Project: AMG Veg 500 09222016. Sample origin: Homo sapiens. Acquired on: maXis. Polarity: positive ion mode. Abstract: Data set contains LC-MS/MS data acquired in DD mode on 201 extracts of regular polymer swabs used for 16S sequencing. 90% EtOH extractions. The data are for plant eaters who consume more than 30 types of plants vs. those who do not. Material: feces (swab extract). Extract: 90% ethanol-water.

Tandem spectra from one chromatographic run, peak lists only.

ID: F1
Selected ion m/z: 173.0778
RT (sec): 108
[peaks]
84.9607=16
109.0964=12
122.0202=12
132.0100=16
145.0752=11
149.0166=5
150.0147=20
150.1620=4
150.9409=7
154.9679=10
168.0237=8
173.0761=100
//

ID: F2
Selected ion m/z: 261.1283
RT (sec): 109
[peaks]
146.0589=11
160.0078=10
164.9267=7
171.1233=9
179.1046=6
234.9482=14
261.1292=100
//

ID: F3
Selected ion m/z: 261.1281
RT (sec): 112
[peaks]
85.0951=12
88.9911=8
130.0645=13
159.0887=9
182.9150=10
184.9829=8
187.0458=4
229.0385=13
236.9984=15
242.1635=12
257.9727=10
261.1313=100
//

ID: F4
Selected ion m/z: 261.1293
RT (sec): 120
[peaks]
110.0704=10
116.0027=10
153.0270=6
167.0711=5
173.0313=15
208.0985=20
254.9570=10
261.1291=100
//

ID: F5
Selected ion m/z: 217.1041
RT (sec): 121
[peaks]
80.9472=13
114.9614=11
129.0642=10
133.9294=5
161.0464=13
162.9830=7
174.1841=13
196.0849=15
217.1030=100
//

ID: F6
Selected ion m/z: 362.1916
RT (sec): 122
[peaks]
87.0430=3
89.0604=12
104.0586=4
118.9167=4
129.0574=3
133.0872=9
138.0863=3
142.0607=5
145.0184=4
165.0526=4
177.0429=3
229.0130=4
229.1503=3
233.1259=2
243.1246=2
252.0839=3
253.0763=3
257.1902=3
283.2051=2
333.9413=3
339.2311=3
343.2261=3
349.1851=4
356.0222=4
357.9239=4
359.6927=6
360.1905=5
362.1920=100
//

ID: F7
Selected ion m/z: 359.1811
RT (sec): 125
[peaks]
86.0938=6
89.0585=21
90.0626=6
121.0856=6
133.0836=27
142.0897=5
144.0853=5
155.0981=5
163.0278=4
166.0883=11
168.1084=6
188.1081=5
200.1763=4
207.0547=6
210.1140=5
215.0978=6
217.1111=8
225.0648=9
233.0741=7
251.0768=10
254.1394=5
264.0565=5
271.1368=4
276.1566=6
290.0407=5
337.2032=11
357.2537=10
359.1840=100
//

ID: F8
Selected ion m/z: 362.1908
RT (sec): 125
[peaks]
89.0597=14
102.0670=2
115.0742=2
121.0008=2
133.0842=6
146.0908=2
153.0841=2
166.0915=2
171.0695=2
177.1134=3
188.1013=3
193.0677=2
199.1813=2
208.0551=2
242.0918=2
255.0252=2
275.2097=2
278.0955=2
311.7274=2
316.1628=2
319.3111=2
320.1698=3
323.1358=2
345.0919=2
353.8111=2
359.6861=8
360.1859=5
362.1911=100
//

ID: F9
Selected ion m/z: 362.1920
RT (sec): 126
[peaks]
75.0698=1
89.0591=8
107.0693=2
122.0610=3
133.0871=3
133.1073=1
139.0835=2
147.0709=2
151.0739=1
156.0701=1
159.2065=2
163.0281=2
166.0976=2
177.1070=2
187.1066=1
188.0950=1
209.0626=1
215.1197=2
251.0826=1
286.8828=1
317.0667=2
318.9015=1
332.1641=1
350.1885=1
359.6829=6
360.1544=2
360.1873=5
362.1911=100
//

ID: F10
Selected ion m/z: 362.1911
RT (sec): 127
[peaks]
89.0577=9
90.0625=1
117.0874=2
119.0575=1
133.0858=4
134.0862=2
138.0440=1
144.0681=1
155.0664=1
155.0869=1
161.0611=2
163.0280=2
166.0928=1
177.1109=2
208.0436=1
218.0965=1
225.0587=1
232.0979=1
233.0672=2
254.0150=1
282.2026=1
283.0616=1
302.0494=1
317.1881=1
334.8993=1
355.9473=1
360.1891=5
362.1919=100
//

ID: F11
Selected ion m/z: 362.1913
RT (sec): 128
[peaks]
76.0445=2
87.0463=1
89.0595=7
97.9505=1
120.0469=2
120.0779=2
133.0880=3
134.0881=4
152.0364=2
155.0649=2
155.0966=1
159.0055=2
166.0915=4
210.1216=2
217.0972=3
221.0552=1
252.0874=2
283.1696=2
316.7238=2
337.9958=1
339.2245=3
348.9321=2
355.2178=1
356.8612=2
359.6766=3
360.1966=3
360.6827=2
362.1904=100
//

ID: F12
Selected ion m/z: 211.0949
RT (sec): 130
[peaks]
105.0328=37
108.0786=18
149.0594=100
186.9324=14
187.9142=11
188.9258=15
211.0952=25
//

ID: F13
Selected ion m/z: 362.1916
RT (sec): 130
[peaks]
89.0597=20
111.0735=4
124.0825=5
133.0871=10
134.0892=4
161.0655=4
164.1030=5
166.0897=3
171.0311=3
176.1139=3
177.1161=14
180.0825=3
193.1279=3
199.1109=3
206.1234=4
229.0635=4
232.1330=4
254.1000=4
275.1870=3
287.1464=3
295.0818=3
300.1747=3
310.1920=4
339.1628=3
340.0315=3
359.6764=3
360.1980=7
362.1917=100
//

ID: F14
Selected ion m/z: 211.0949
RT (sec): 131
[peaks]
95.0516=12
105.0324=49
106.8837=5
149.0569=100
167.0276=19
168.9440=5
176.9799=12
204.0173=12
//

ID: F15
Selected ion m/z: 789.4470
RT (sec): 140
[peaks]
89.0600=1
117.0940=1
132.0748=1
133.0649=1
133.0873=1
134.0921=1
140.1147=1
169.1343=1
171.0641=1
175.1134=1
177.1085=1
183.1122=1
221.1171=1
249.0939=1
363.1254=1
477.1582=1
502.3372=1
507.0913=1
509.6205=1
529.9305=1
567.3008=1
645.1755=1
735.3001=1
768.4631=2
785.4930=3
786.4734=1
787.4139=1
789.4448=100
//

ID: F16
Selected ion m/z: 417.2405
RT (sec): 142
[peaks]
80.0536=7
87.0425=9
89.0372=3
89.0590=100
90.0617=8
102.0678=9
120.0733=4
124.0792=8
133.0846=76
134.0905=7
144.0777=45
153.0798=6
154.0274=4
155.0971=13
166.0923=34
177.1113=27
186.1222=5
193.1068=3
199.1275=6
210.1201=8
221.1384=16
272.9162=4
273.0802=5
283.1805=15
295.0670=3
309.1883=7
373.2183=5
415.6728=4
//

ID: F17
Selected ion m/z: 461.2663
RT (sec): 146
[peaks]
87.0450=10
89.0594=100
90.0630=5
91.0774=3
102.0668=15
107.0683=6
124.0819=7
133.0851=55
135.1009=4
142.0981=3
144.0771=32
155.0987=6
160.0510=3
164.1047=4
166.0902=30
167.0926=4
175.0942=6
177.1119=24
180.1080=3
188.1043=6
210.1147=6
221.1367=12
283.1747=9
401.1592=5
458.2501=3
459.2230=3
//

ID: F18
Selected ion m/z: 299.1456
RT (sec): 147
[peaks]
83.0676=12
99.1141=12
103.0558=20
105.0712=32
116.0668=13
128.0543=9
129.1047=19
131.0674=4
154.0847=14
161.0627=19
185.0740=10
198.0961=13
205.0966=12
210.0879=14
225.0531=19
255.1249=15
256.1525=9
266.9927=11
271.1127=6
273.1593=9
277.1386=16
289.0749=9
293.1637=15
297.1854=15
297.2197=11
299.1458=100
//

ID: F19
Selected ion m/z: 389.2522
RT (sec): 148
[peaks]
86.0971=5
89.0579=4
124.0722=4
133.0876=13
137.0545=4
170.0942=4
177.1118=7
179.1161=4
185.1311=4
194.0237=5
195.0770=5
212.1034=5
214.1282=4
224.0045=5
235.0521=4
237.0946=6
245.0975=4
251.0784=4
256.0929=5
262.1379=5
266.1062=4
270.1342=5
297.1106=4
339.0808=4
380.1508=4
386.9548=4
387.2445=6
389.2507=100
//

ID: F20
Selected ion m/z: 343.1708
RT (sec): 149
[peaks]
83.0867=11
102.0889=9
111.0817=9
130.0323=10
133.0832=12
137.0209=9
182.0670=9
194.0737=13
202.0860=21
203.0596=10
213.0758=12
217.0768=10
217.1105=13
221.0656=11
221.1082=9
223.0764=9
235.1720=9
241.0662=9
242.9738=9
249.0633=12
291.0720=10
295.1574=12
298.0126=9
313.1508=10
341.1420=78
341.1943=26
341.2709=18
343.1691=100
//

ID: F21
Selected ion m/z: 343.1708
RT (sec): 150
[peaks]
102.0698=5
137.0938=4
156.1122=4
156.1362=3
158.0909=5
164.0639=4
181.1447=4
184.0384=5
188.1191=4
193.0706=3
200.1833=3
202.1093=3
205.0675=5
209.1308=5
217.0734=5
220.0574=4
221.1417=4
223.0418=4
237.1630=3
252.0831=5
270.1017=4
276.1515=3
318.0903=4
333.1604=4
341.1459=47
341.2019=17
341.2606=4
343.1717=100
//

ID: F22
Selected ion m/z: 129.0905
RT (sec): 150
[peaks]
83.0857=5
91.0544=2
93.0691=27
111.0784=10
129.0888=100
//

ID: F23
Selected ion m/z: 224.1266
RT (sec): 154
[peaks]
126.0405=11
129.1029=8
144.0463=9
148.0569=12
150.0924=18
152.1040=6
154.0099=10
180.0124=9
194.0786=33
221.0682=9
224.1295=100
//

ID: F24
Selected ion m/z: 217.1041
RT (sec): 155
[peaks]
162.1151=11
170.0604=31
194.9826=9
217.1044=100
//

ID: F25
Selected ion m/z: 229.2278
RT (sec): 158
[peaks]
81.0672=7
83.0861=22
86.0949=8
87.0965=11
114.9734=10
119.9478=10
127.1146=10
128.9510=14
144.1371=20
145.9275=9
149.0538=12
150.9670=7
163.9408=12
168.1016=8
177.9852=7
180.0749=10
186.0892=12
187.9504=10
195.0973=5
204.9665=9
229.2263=100
//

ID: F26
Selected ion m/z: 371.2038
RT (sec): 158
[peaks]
112.0486=5
115.0735=6
129.0553=20
147.1154=5
148.0649=5
156.0710=6
159.1291=5
164.0663=5
170.1020=5
179.0836=6
189.0583=5
212.1669=7
227.0729=6
234.1030=8
239.0726=10
241.1297=5
268.0699=6
281.0775=5
299.6812=9
313.1021=5
313.2130=7
325.1174=5
336.2656=7
353.1794=9
361.6576=5
368.6971=5
369.3044=5
371.2046=100
//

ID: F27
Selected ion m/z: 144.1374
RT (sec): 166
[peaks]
88.0744=11
102.0879=19
128.0587=6
144.1366=100
//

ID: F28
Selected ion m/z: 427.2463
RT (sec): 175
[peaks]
130.0758=2
131.0843=5
159.1232=3
166.0831=5
177.1447=3
182.1151=3
213.1592=4
223.1468=3
227.9872=3
256.1156=3
262.0405=3
291.1794=3
339.2283=4
346.1438=2
372.2661=4
389.2570=4
390.2833=3
406.7382=3
407.2734=2
408.2418=3
415.7288=6
416.2535=4
417.2475=5
425.1805=8
425.2310=71
425.3000=6
425.7406=3
427.2476=100
//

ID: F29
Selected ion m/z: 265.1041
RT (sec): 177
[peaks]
93.0687=5
95.0835=5
113.9595=7
137.0538=5
147.0387=6
155.0578=5
155.0757=6
160.1178=6
163.0650=8
164.1109=8
168.0633=6
200.1194=6
202.1108=7
207.0912=6
211.1151=7
223.0199=6
223.1158=22
223.1495=15
227.0712=6
232.1209=48
237.0771=5
240.1259=12
241.1281=48
250.1353=21
254.1839=8
258.1075=6
263.2414=7
265.1029=100
//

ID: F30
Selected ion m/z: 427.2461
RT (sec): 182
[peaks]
86.0974=1
105.0725=1
119.0718=1
131.0859=1
133.0614=1
133.0963=1
160.8492=1
178.9913=1
182.1613=1
215.1494=1
226.1678=1
229.1574=1
234.1114=1
283.1031=1
336.2421=2
343.1619=1
353.2514=1
369.2433=1
371.2574=1
383.1522=1
389.1031=1
390.0904=1
408.7319=1
416.2423=2
416.7400=1
425.2123=6
425.2699=2
427.2453=100
//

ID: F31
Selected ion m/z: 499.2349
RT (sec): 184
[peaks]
89.0574=23
105.0675=25
145.0614=24
158.0976=26
181.1017=36
190.0800=29
217.0887=24
217.1231=26
227.1046=25
227.1362=23
228.1135=23
231.1097=29
235.1114=42
245.1179=27
281.1205=27
351.1978=37
375.1888=23
379.1883=93
393.2007=23
397.2032=89
403.1862=30
421.2019=58
439.2075=75
457.2287=29
496.2765=22
496.3409=25
497.2735=29
499.2411=100
//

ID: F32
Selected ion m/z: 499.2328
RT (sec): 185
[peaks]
121.0618=60
135.0828=58
135.1150=59
145.0699=55
159.0812=96
159.1154=50
169.0969=62
173.1044=67
185.1018=54
207.1147=67
212.1637=50
221.1353=62
245.1148=84
247.1353=50
276.2214=54
313.1332=55
353.1698=52
380.2081=66
393.2081=56
397.1994=83
422.2084=73
440.2184=62
440.2700=59
451.2451=51
481.2813=53
496.3404=100
497.2470=51
499.2262=85
//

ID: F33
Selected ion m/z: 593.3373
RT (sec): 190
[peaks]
120.0786=5
121.0896=4
124.0741=12
125.0783=4
136.0771=10
138.0948=4
164.0715=8
180.1020=78
181.1047=9
188.0714=10
199.1513=4
205.0958=4
211.1187=6
215.1271=4
239.1544=6
243.1452=4
283.1429=4
303.1690=100
304.1718=18
305.0984=4
343.1652=26
344.1754=17
353.2413=6
468.2498=17
575.3489=6
590.3457=8
591.3698=17
593.3444=14
//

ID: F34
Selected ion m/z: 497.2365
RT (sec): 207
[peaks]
83.0498=4
91.0532=3
95.0835=6
105.0699=3
109.1005=6
119.0855=4
133.1022=8
147.1140=4
171.1361=4
175.1477=14
233.1871=4
316.1965=3
375.2156=6
376.2180=5
393.1844=4
435.2379=21
436.2428=9
437.2125=17
438.2131=4
439.2217=3
495.1182=3
495.2561=100
495.3532=4
497.2378=98
//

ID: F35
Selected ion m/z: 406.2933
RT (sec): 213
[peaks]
121.1005=52
123.0758=20
131.0820=23
133.0708=29
133.0987=32
149.1331=43
160.0827=18
181.1186=18
189.1702=17
195.1175=22
207.1705=23
219.1270=24
262.1907=24
267.2035=18
273.1325=17
283.2182=18
344.2684=19
346.2535=17
349.2019=29
353.2511=43
371.2586=53
386.2718=17
388.2776=38
389.2645=100
390.2623=23
399.7411=20
404.2911=56
406.2901=57
//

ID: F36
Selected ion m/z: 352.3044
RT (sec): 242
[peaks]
81.0753=10
89.0598=22
90.0614=5
107.0759=8
117.0880=5
121.0806=9
130.0869=5
133.0843=39
135.1036=6
136.1088=5
147.0767=6
151.0807=9
177.1077=13
179.0730=5
183.0802=6
185.1891=6
195.1207=24
196.1275=5
209.1872=5
242.1390=5
257.1631=6
273.2389=6
292.1969=5
301.1551=5
308.2637=7
309.2602=5
335.2808=100
343.6740=7
//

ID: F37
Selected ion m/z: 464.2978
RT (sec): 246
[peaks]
85.1008=4
89.0589=12
95.0842=4
133.0840=9
177.1136=5
183.1734=4
227.1995=100
228.2039=16
//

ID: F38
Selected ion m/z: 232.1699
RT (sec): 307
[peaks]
81.0653=4
130.0616=4
146.1005=4
155.0599=3
157.0990=3
158.0962=4
174.0894=3
181.0640=4
201.1132=4
202.1241=6
207.0827=5
216.1358=13
217.0874=4
217.1490=20
232.1687=100
//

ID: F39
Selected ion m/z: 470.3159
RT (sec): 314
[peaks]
85.1009=7
87.0441=3
89.0588=7
95.0845=4
109.1011=4
133.0843=6
177.1138=3
239.2350=3
283.2625=100
284.2672=15
//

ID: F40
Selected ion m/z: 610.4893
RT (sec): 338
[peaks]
89.0592=7
95.0891=3
133.0851=8
177.1121=8
283.2629=100
284.2680=20
285.2706=3
311.2916=11
565.4355=13
610.4886=72
//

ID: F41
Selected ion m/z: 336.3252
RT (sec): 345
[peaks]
150.1221=8
152.1400=7
194.1220=10
195.1314=11
224.1758=86
225.1812=10
336.3254=100
//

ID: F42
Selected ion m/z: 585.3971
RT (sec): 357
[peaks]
87.0463=2
105.0690=2
107.0846=2
111.0790=2
123.1158=3
130.0806=2
135.1146=2
136.1217=2
146.9809=2
151.1478=1
161.1308=1
165.1647=2
175.1511=2
179.0881=2
205.1933=2
266.2890=2
299.1324=2
344.1988=2
344.3352=2
346.2471=2
442.3037=2
477.3395=2
491.2548=2
529.4074=2
537.3552=2
583.3791=3
583.4337=2
585.3970=100
//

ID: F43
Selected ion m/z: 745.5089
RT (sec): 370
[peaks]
89.0592=2
133.0873=2
171.1375=2
227.2002=4
228.2067=1
311.2936=41
312.2986=19
313.2994=2
355.3162=1
464.2837=5
545.3406=1
681.5150=2
682.5175=4
725.5494=1
741.5527=2
742.5715=3
743.4839=2
743.5651=2
745.5080=100
//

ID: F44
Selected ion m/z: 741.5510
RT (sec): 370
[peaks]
89.0599=4
133.0868=6
171.1379=18
177.1110=3
227.2000=28
311.2940=100
312.2978=19
369.2976=4
681.5218=9
682.5208=5
741.5524=6
//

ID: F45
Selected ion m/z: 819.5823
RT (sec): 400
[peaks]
227.2002=2
339.3262=5
340.3294=2
815.6166=3
817.5657=67
819.5817=100
//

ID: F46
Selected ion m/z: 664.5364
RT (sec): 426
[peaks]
86.0362=5
94.0738=5
111.0978=6
117.0895=11
121.0643=5
156.1048=10
158.0789=6
165.1581=8
171.1443=5
199.1341=5
199.1694=25
227.2012=27
228.2050=7
229.0508=5
233.1746=5
255.2301=8
283.2635=14
284.2692=9
308.1438=7
315.2135=7
360.7422=5
365.2696=8
392.3629=7
421.3185=6
579.4870=5
644.5547=6
662.6299=5
664.5330=100
//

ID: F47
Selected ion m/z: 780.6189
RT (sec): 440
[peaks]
89.0577=1
133.0842=1
143.1066=2
171.1356=2
177.1084=2
199.1658=5
227.2003=34
228.2071=6
229.2069=1
255.2332=4
256.2346=1
283.2638=1
311.2951=1
367.3589=10
368.3612=3
693.9948=1
754.2540=1
776.5270=1
780.6199=100
//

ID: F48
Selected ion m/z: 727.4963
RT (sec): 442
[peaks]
101.0636=1
117.0886=1
118.1021=1
135.1157=1
175.1321=1
199.1687=1
227.1953=4
228.2082=1
255.2059=1
283.2628=2
311.2917=1
319.1349=1
320.1385=1
383.8269=1
413.2557=1
427.4360=2
443.3073=1
457.2745=1
473.2908=2
501.2528=1
501.3033=14
502.3046=2
686.0238=1
717.0350=1
723.5427=2
724.5421=3
725.4688=1
727.4959=100
//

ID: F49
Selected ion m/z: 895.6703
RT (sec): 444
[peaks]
227.2001=100
228.2035=15
255.2315=100
256.2350=16
//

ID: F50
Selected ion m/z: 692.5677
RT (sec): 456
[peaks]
143.1052=3
171.1376=1
199.1695=2
227.2001=39
228.2048=5
311.2936=4
312.2980=2
359.2831=1
414.2997=3
552.5285=4
553.5338=1
692.5658=100
//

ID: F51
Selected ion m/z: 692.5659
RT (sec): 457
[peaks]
81.0684=3
143.1046=4
151.0726=1
199.1668=2
200.1732=1
227.2000=43
228.2019=4
255.2262=3
283.2584=2
311.2944=4
552.5378=2
689.4811=1
692.5666=100
//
